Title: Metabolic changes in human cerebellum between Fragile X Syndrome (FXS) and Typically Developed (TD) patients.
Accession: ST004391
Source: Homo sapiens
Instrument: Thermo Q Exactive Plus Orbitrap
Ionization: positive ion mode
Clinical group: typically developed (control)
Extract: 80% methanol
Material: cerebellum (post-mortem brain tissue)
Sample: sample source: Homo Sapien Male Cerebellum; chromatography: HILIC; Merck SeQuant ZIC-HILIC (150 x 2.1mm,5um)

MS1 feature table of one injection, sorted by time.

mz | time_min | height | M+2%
200.237 | 3.27 | 2.8e4 | -
96.081 | 3.30 | 2.9e5 | -
178.123 | 3.30 | 2.5e5 | -
267.134 | 3.30 | 1.6e5 | -
154.050 | 3.30 | 7.4e4 | -
167.093 | 3.30 | 5.4e4 | -
157.097 | 3.30 | 5.1e4 | -
134.081 | 3.30 | 4.8e4 | -
273.144 | 3.30 | 4.5e4 | -
156.102 | 3.30 | 4.3e4 | -
120.102 | 3.30 | 3.6e4 | -
297.058 | 3.30 | 3.1e4 | -
182.190 | 3.30 | 2.9e4 | -
154.097 | 3.30 | 2.6e4 | -
143.118 | 3.30 | 2.5e4 | -
258.170 | 3.30 | 2.5e4 | -
141.983 | 3.30 | 2.2e4 | -
170.118 | 3.32 | 1.1e5 | -
150.078 | 3.32 | 7.3e4 | -
920.493 | 3.32 | 4.0e4 | -
300.193 | 3.32 | 3.7e4 | -
206.067 | 3.32 | 3.5e4 | -
152.107 | 3.32 | 3.4e4 | -
241.095 | 3.32 | 3.2e4 | -
121.084 | 3.32 | 2.7e4 | -
126.103 | 3.32 | 2.7e4 | -
117.066 | 3.32 | 2.5e4 | -
172.097 | 3.35 | 1.7e5 | -
224.111 | 3.35 | 1.4e5 | -
102.038 | 3.35 | 5.9e4 | -
330.202 | 3.35 | 4.8e4 | -
414.226 | 3.35 | 3.8e4 | -
536.181 | 3.35 | 3.4e4 | -
250.093 | 3.37 | 1.9e5 | -
205.064 | 3.37 | 1.2e5 | -
247.173 | 3.37 | 8.0e4 | -
233.186 | 3.37 | 5.4e4 | -
116.962 | 3.37 | 3.4e4 | -
261.063 | 3.37 | 3.0e4 | -
137.025 | 3.37 | 2.8e4 | -
